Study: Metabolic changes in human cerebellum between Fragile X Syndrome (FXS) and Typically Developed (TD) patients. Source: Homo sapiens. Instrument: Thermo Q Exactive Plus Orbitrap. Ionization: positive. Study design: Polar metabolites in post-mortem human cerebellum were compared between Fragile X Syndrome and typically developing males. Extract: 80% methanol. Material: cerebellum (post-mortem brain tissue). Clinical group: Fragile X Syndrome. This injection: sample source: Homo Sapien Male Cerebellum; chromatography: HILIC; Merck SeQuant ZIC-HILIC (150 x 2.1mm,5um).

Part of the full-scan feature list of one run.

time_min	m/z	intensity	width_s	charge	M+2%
12.99	160.108	3.6e4	80	-	-
12.99	124.112	2.9e4	145	-	-
12.99	238.952	2.7e4	58	-	-
12.99	115.095	2.4e4	23	-	-
12.99	238.936	2.2e4	22	-	-
12.99	136.076	2.2e4	15	-	-
12.99	610.183	2.2e4	16	-	-
12.99	107.967	2.1e4	12	-	-
13.01	705.389	5.7e4	9	-	-
13.01	705.305	5.4e4	29	-	-
13.01	759.223	3.3e4	23	-	-
13.01	213.075	2.5e4	13	-	-
13.01	258.170	2.4e4	32	-	-
13.01	129.139	2.2e4	12	-	-
13.01	141.051	2.1e4	16	-	-
13.01	201.160	1.9e4	12	-	-
13.03	219.083	4.5e4	16	-	-
13.03	124.041	4.2e4	26	-	-
13.03	88.073	3.8e4	25	-	-
13.03	129.066	2.4e4	33	-	-
13.03	132.077	2.3e4	15	-	-
13.03	253.020	2.2e4	15	-	-
13.06	769.332	7.4e4	15	-	-
13.06	199.169	2.9e4	17	-	-
13.06	185.117	2.7e4	45	-	-
13.06	139.942	2.6e4	33	-	-
13.06	100.040	2.6e4	33	-	-
13.06	285.200	2.4e4	29	-	-
13.08	705.054	7.9e4	23	-	-
13.08	769.423	6.1e4	20	-	-
13.11	779.517	7.9e4	31	-	-
13.11	769.059	6.0e4	13	-	-
13.11	124.087	5.3e4	185	-	-
13.13	120.066	2.5e4	17	-	-
13.13	184.170	2.3e4	22	-	-
13.13	164.092	2.2e4	12	-	-
13.16	136.087	3.3e4	176	-	-
13.16	239.128	2.4e4	16	-	-
13.16	255.232	2.2e4	19	-	-
13.16	194.154	2.0e4	15	-	-
13.16	258.206	1.9e4	9	-	-
13.18	260.172	4.0e4	20	-	-
13.18	219.174	2.5e4	19	-	-
13.18	143.154	2.2e4	20	-	-
13.18	278.211	2.2e4	9	-	-
13.18	227.200	2.0e4	28	-	-
13.18	116.976	1.7e4	12	-	-
13.20	122.077	4.2e4	32	-	-
13.20	147.055	3.0e4	153	-	-
13.20	420.332	3.0e4	254	-	-
13.20	196.876	2.9e4	44	-	-
13.20	87.056	2.7e4	31	-	-
13.20	221.928	2.7e4	44	-	-
13.20	249.893	2.1e4	44	-	-
13.23	180.138	3.0e4	219	-	-
13.23	536.165	2.6e4	41	-	-
13.23	300.906	2.5e4	26	-	-
13.23	258.911	2.4e4	7	-	-
13.25	159.149	2.9e4	132	-	-
13.25	236.868	2.6e4	32	-	-
13.25	134.118	2.3e4	12	-	-
13.25	212.033	2.2e4	20	-	-
13.25	119.040	2.2e4	9	-	-
13.25	126.066	2.1e4	15	-	-
13.25	223.169	2.0e4	9	-	-
13.25	166.046	1.8e4	13	-	-
13.28	150.991	3.0e4	116	-	-
13.28	174.112	2.8e4	15	-	-
13.28	285.181	2.4e4	74	-	-
13.28	170.154	2.1e4	16	-	-
13.28	300.253	2.0e4	20	-	-
13.30	212.105	5.7e4	38	-	-
13.30	216.878	2.0e4	19	-	-
13.33	149.096	3.1e4	10	-	-
13.33	94.066	2.5e4	7	-	-
13.33	196.133	2.3e4	15	-	-
13.33	251.201	2.0e4	13	-	-
13.33	288.196	1.6e4	15	-	-
13.35	684.202	2.9e4	137	-	-
13.35	708.512	2.7e4	17	-	-
13.35	188.107	2.2e4	10	-	-
13.35	197.154	2.2e4	13	-	-
13.37	126.103	2.6e4	20	-	-
13.37	81.070	2.3e4	16	-	-
13.37	154.123	2.1e4	10	-	-
13.37	272.222	1.9e4	16	-	-
13.40	294.227	2.2e4	13	-	-
13.40	182.165	2.2e4	23	-	-
13.42	224.881	2.5e4	74	-	-
13.42	714.724	2.3e4	19	-	-
13.42	253.216	1.9e4	10	-	-
13.45	134.081	4.9e4	23	-	-
13.45	229.236	2.7e4	154	-	-
13.45	156.158	2.6e4	73	-	-
13.45	114.055	2.6e4	32	-	-
13.45	190.050	2.4e4	44	-	-
13.47	182.190	2.6e4	26	-	-
13.47	127.076	2.0e4	13	-	-
13.49	239.106	2.6e4	17	-	-
13.49	198.962	2.4e4	23	-	-
13.49	107.967	2.3e4	26	-	-
13.49	144.065	2.2e4	38	-	-
13.49	256.263	2.1e4	16	-	-
13.49	370.201	2.0e4	7	-	-
13.49	84.064	1.9e4	13	-	-
13.52	156.955	2.6e4	12	-	-
13.52	174.149	2.3e4	10	-	-
13.54	221.928	2.8e4	32	-	-
13.54	199.170	2.6e4	9	-	-
13.54	119.090	2.6e4	25	-	-
13.54	255.195	2.1e4	38	-	-
13.54	133.097	2.1e4	15	-	-
13.57	212.105	5.3e4	33	-	-
13.57	112.018	2.9e4	16	-	-
13.57	241.216	2.0e4	9	-	-
13.57	253.180	1.8e4	9	-	-
13.59	131.082	2.5e4	10	-	-
13.59	228.123	2.2e4	12	-	-
13.59	211.169	2.1e4	13	-	-
13.59	198.185	1.9e4	26	-	-
13.62	316.284	2.5e4	12	-	-
13.62	184.170	2.1e4	23	-	-
13.62	258.170	2.0e4	20	-	-
13.62	255.232	1.7e4	13	-	-
13.64	119.040	2.4e4	15	-	-
13.64	166.064	1.9e4	13	-	-
13.64	325.143	1.8e4	13	-	-
13.64	118.069	1.7e4	12	-	-
13.66	154.123	2.9e4	12	-	-
13.66	187.097	2.4e4	23	-	-
13.66	151.087	2.0e4	13	-	-
13.66	196.126	1.9e4	10	-	-
13.66	258.279	1.5e4	13	-	-
13.69	437.345	2.5e4	38	-	-
13.69	141.051	2.3e4	35	-	-
13.69	253.216	2.2e4	12	-	-
13.69	258.939	2.1e4	32	-	-
13.69	169.122	1.9e4	36	-	-
13.69	139.942	1.8e4	10	-	-
13.71	122.077	2.1e4	33	-	-
13.74	188.107	1.7e4	15	-	-
13.76	214.981	3.7e4	292	-	-
13.76	185.117	2.8e4	23	-	-
13.76	271.227	2.5e4	62	-	-
13.76	216.878	2.4e4	19	-	-
13.76	336.311	2.1e4	19	-	-
13.79	127.075	2.3e4	10	-	-
13.79	269.247	2.1e4	13	-	-
13.81	124.042	3.9e4	15	-	-
13.81	174.149	2.6e4	10	-	-
13.81	182.118	2.1e4	25	-	-
13.83	796.539	2.6e4	10	-	-
13.83	237.955	2.3e4	71	-	-
13.83	151.075	2.3e4	17	-	-
13.86	254.898	2.7e4	154	-	-
13.86	119.090	2.6e4	93	-	-
13.86	120.972	2.5e4	16	-	-
13.88	239.106	2.5e4	17	-	-
13.88	226.180	2.0e4	29	-	-
13.88	173.156	1.9e4	16	-	-
13.88	201.123	1.7e4	10	-	-
13.91	115.095	2.6e4	52	-	-
13.91	83.050	2.5e4	49	-	-
13.91	294.227	2.0e4	7	-	-
13.91	134.118	1.8e4	10	-	-
13.93	212.105	5.3e4	29	-	-
13.93	129.066	2.7e4	35	-	-
13.93	184.170	2.6e4	46	-	-
13.93	97.065	2.2e4	42	-	-
13.93	143.011	2.0e4	13	-	-
13.93	105.045	1.7e4	7	-	-
13.95	183.186	2.3e4	42	-	-
13.95	182.190	2.3e4	32	-	-
13.95	142.098	2.1e4	25	-	-
13.95	187.122	1.7e4	12	-	-
13.98	365.105	2.8e4	10	-	-
13.98	753.517	2.4e4	51	-	-
13.98	194.154	2.2e4	23	-	-
14.00	173.165	2.7e4	16	-	-
14.00	211.169	2.5e4	62	-	-
14.00	184.133	2.1e4	26	-	-
14.03	228.123	3.0e4	28	-	-
14.03	174.112	2.7e4	30	-	-
14.05	241.216	3.1e4	42	-	-
14.05	159.157	2.8e4	28	-	-
14.05	258.170	2.4e4	16	-	-
14.05	237.944	2.1e4	9	-	-
14.05	212.110	2.0e4	25	-	-
14.08	307.949	4.0e4	54	-	-
14.08	251.201	2.5e4	54	-	-
14.08	126.078	2.3e4	67	-	-
14.08	437.345	2.2e4	19	-	-
14.10	149.096	2.9e4	94	-	-
14.10	199.169	2.6e4	39	-	-
14.10	143.154	2.0e4	9	-	-
14.10	290.269	2.0e4	13	-	-
14.10	96.064	1.9e4	29	-	-
14.12	124.087	4.8e4	22	-	-
14.12	300.906	2.9e4	115	-	-
14.12	125.082	2.1e4	28	-	-
14.12	165.091	1.6e4	12	-	-
14.15	134.081	5.6e4	42	-	-
14.15	114.055	2.5e4	42	-	-
14.15	308.280	2.2e4	22	-	-
14.15	399.250	1.9e4	17	-	-
14.17	100.040	3.2e4	87	-	-
14.17	144.066	1.8e4	9	-	-
14.17	187.144	1.7e4	17	-	-
14.20	166.123	2.3e4	28	-	-
14.20	239.128	2.1e4	13	-	-
14.22	212.105	5.2e4	23	-	-
14.22	88.079	3.7e4	30	-	-
14.22	610.184	3.3e4	125	-	-
14.22	87.045	3.0e4	105	-	-
14.22	126.103	2.6e4	15	-	-
14.22	131.082	2.4e4	17	-	-
14.22	239.106	2.3e4	29	-	-
14.22	217.993	1.9e4	6	-	-
14.22	181.060	1.8e4	7	-	-
14.25	190.050	2.8e4	105	-	-
14.25	230.139	1.7e4	15	-	-
14.25	342.300	1.6e4	20	-	-
14.29	182.009	2.4e4	90	-	-
14.29	258.206	2.4e4	60	-	-
14.29	286.958	2.3e4	9	-	-
14.29	253.180	2.3e4	25	-	-
14.29	107.086	2.1e4	10	-	-
14.29	204.123	2.0e4	13	-	-
14.29	171.109	1.7e4	16	-	-
14.29	147.113	1.6e4	23	-	-
14.32	89.073	3.2e4	148	-	-
14.32	308.007	3.1e4	158	-	-
14.32	333.169	2.6e4	29	-	-
14.32	107.049	2.6e4	109	-	-
14.32	155.957	2.5e4	77	-	-
14.32	203.007	1.9e4	12	-	-
14.34	124.041	4.6e4	20	-	-
14.34	88.073	4.5e4	87	-	-
14.34	213.148	2.9e4	100	-	-
14.34	258.911	2.5e4	17	-	-
14.34	294.227	2.3e4	28	-	-
14.34	146.154	1.8e4	7	-	-
14.34	84.064	1.7e4	16	-	-
14.37	198.962	2.6e4	52	-	-
14.37	201.992	2.1e4	31	-	-
14.37	151.087	2.1e4	23	-	-
14.39	760.217	3.8e4	7	-	-
14.39	94.066	2.7e4	70	-	-
14.39	198.149	2.3e4	32	-	-
14.39	198.185	2.3e4	22	-	-
14.39	185.129	2.1e4	15	-	-
14.39	258.939	2.1e4	22	-	-
14.41	219.027	2.6e4	74	-	-
14.44	174.112	2.8e4	64	-	-
14.44	169.122	2.7e4	23	-	-
14.44	759.221	2.4e4	12	-	-
14.44	170.154	2.0e4	13	-	-
14.44	136.076	2.0e4	55	-	-
14.44	142.098	1.7e4	10	-	-
14.46	684.202	4.1e4	48	-	-
14.46	212.033	3.1e4	67	-	-
14.46	141.051	2.6e4	25	-	-
14.46	213.185	2.5e4	22	-	-
14.46	228.123	2.1e4	51	-	-
14.49	171.145	5.0e4	25	-	-
14.49	325.143	2.4e4	49	-	-
14.51	212.085	7.2e4	190	-	-
14.51	184.133	2.7e4	32	-	-
14.51	120.089	2.6e4	49	-	-
14.51	536.165	2.4e4	49	-	-
14.51	227.201	2.3e4	44	-	-
14.51	237.944	2.2e4	26	-	-
14.51	239.128	2.2e4	12	-	-
14.54	134.081	4.8e4	39	-	-
14.54	197.154	2.8e4	135	-	-
14.54	73.077	2.7e4	151	-	-
14.54	238.936	2.4e4	106	-	-
14.54	107.086	2.1e4	12	-	-
14.56	288.196	1.8e4	16	-	-
14.58	533.387	4.0e4	103	-	-
14.58	154.123	2.5e4	126	-	-
14.58	290.269	2.5e4	12	-	-
14.58	184.181	2.0e4	15	-	-
14.58	184.920	1.9e4	41	-	-
14.58	138.055	1.8e4	10	-	-
14.61	221.928	3.1e4	65	-	-
14.61	271.227	2.3e4	55	-	-
14.61	246.863	2.2e4	16	-	-
14.61	126.103	2.1e4	15	-	-
14.61	131.082	2.0e4	25	-	-
14.61	187.122	1.6e4	10	-	-
14.63	143.118	2.8e4	83	-	-
14.63	219.027	2.2e4	17	-	-
14.63	253.180	2.1e4	7	-	-
14.63	137.096	1.9e4	22	-	-
14.66	158.992	3.0e4	142	-	-
14.66	120.973	2.1e4	32	-	-
14.66	226.180	2.0e4	17	-	-
14.68	212.087	6.5e4	19	-	-
14.68	107.967	2.5e4	90	-	-
14.68	166.046	1.5e4	15	-	-
14.71	140.996	2.7e4	195	-	-
14.71	255.232	2.5e4	67	-	-
14.71	215.128	2.0e4	12	-	-
14.71	182.118	2.0e4	19	-	-
14.71	286.958	1.9e4	7	-	-
14.73	124.042	4.0e4	12	-	-
14.73	171.100	3.2e4	51	-	-
14.73	196.876	3.1e4	84	-	-
14.73	249.893	2.8e4	51	-	-
14.75	114.105	1.8e4	16	-	-
14.75	158.002	1.4e4	13	-	-
14.78	437.345	2.7e4	60	-	-
14.78	169.086	2.4e4	26	-	-
14.78	240.855	2.1e4	16	-	-
14.78	239.128	1.9e4	9	-	-
14.80	198.185	1.9e4	19	-	-
14.80	84.045	1.9e4	25	-	-
14.80	159.157	1.9e4	10	-	-
14.83	144.065	2.5e4	28	-	-
14.83	143.011	2.3e4	19	-	-
14.83	333.169	2.3e4	52	-	-
14.83	307.949	2.2e4	15	-	-
14.83	133.086	2.0e4	9	-	-
14.83	141.066	1.8e4	9	-	-
14.85	201.992	1.8e4	12	-	-
14.87	152.071	3.2e4	190	-	-
14.87	199.133	2.9e4	153	-	-
14.87	230.139	2.3e4	25	-	-
14.87	235.080	2.0e4	15	-	-
14.90	112.018	4.1e4	86	-	-
14.90	300.253	2.2e4	10	-	-
14.90	196.133	2.1e4	12	-	-
14.90	214.144	1.9e4	13	-	-
14.90	134.986	1.7e4	16	-	-
14.92	141.051	2.2e4	36	-	-
14.92	223.169	1.9e4	20	-	-
14.95	169.122	2.7e4	19	-	-
14.95	184.133	2.3e4	23	-	-
14.95	250.891	2.0e4	17	-	-
14.95	290.269	1.8e4	15	-	-
14.97	173.165	2.8e4	60	-	-
14.97	126.103	2.4e4	20	-	-
15.00	212.082	2.6e4	39	-	-
15.00	160.108	2.5e4	73	-	-
15.00	255.195	2.5e4	45	-	-
15.00	300.217	2.4e4	39	-	-
15.00	325.143	2.3e4	28	-	-
15.00	184.170	2.2e4	19	-	-
15.00	213.112	2.1e4	25	-	-
15.00	98.060	2.0e4	46	-	-
15.00	226.180	2.0e4	12	-	-
15.00	166.046	1.9e4	9	-	-
15.02	212.105	5.5e4	31	-	-
15.02	302.196	2.7e4	15	-	-
15.02	256.175	2.5e4	57	-	-
15.02	209.154	2.4e4	93	-	-
15.02	260.947	1.9e4	17	-	-
15.02	284.295	1.6e4	10	-	-
15.02	286.958	1.5e4	10	-	-
15.04	83.050	2.5e4	73	-	-
15.04	93.070	2.4e4	17	-	-
15.04	187.108	2.2e4	20	-	-
15.04	201.160	2.1e4	19	-	-
15.04	118.069	2.1e4	12	-	-
15.04	237.955	2.0e4	26	-	-
15.04	107.086	2.0e4	7	-	-
15.04	171.117	1.7e4	20	-	-
15.07	131.082	2.6e4	65	-	-
15.07	183.186	2.6e4	64	-	-
15.07	150.991	2.5e4	12	-	-
15.07	155.957	1.8e4	22	-	-
15.09	222.149	2.1e4	15	-	-
15.09	157.086	2.0e4	17	-	-
15.12	285.181	3.1e4	71	-	-
15.12	444.332	2.7e4	60	-	-
15.12	227.164	2.6e4	141	-	-
15.12	174.149	2.4e4	10	-	-
15.12	114.055	2.3e4	46	-	-
15.12	244.227	2.3e4	17	-	-
15.12	201.112	2.1e4	22	-	-
15.16	125.082	2.6e4	81	-	-
15.16	194.154	2.4e4	15	-	-
15.16	182.118	2.3e4	12	-	-
15.16	249.893	2.3e4	26	-	-
15.16	238.936	2.2e4	22	-	-
15.16	272.222	1.5e4	10	-	-
15.21	216.160	2.8e4	137	-	-
15.21	796.540	2.0e4	20	-	-
15.24	104.107	8.3e4	22	-	-
15.24	98.985	3.1e4	153	-	-
15.24	94.066	2.8e4	26	-	-
15.24	159.149	2.5e4	55	-	-
15.24	253.180	2.0e4	25	-	-
15.26	212.087	6.7e4	29	-	-
15.26	126.078	2.7e4	54	-	-
15.26	96.064	2.4e4	12	-	-
15.26	147.085	2.0e4	15	-	-
15.26	203.184	2.0e4	9	-	-
15.29	239.128	3.0e4	44	-	-
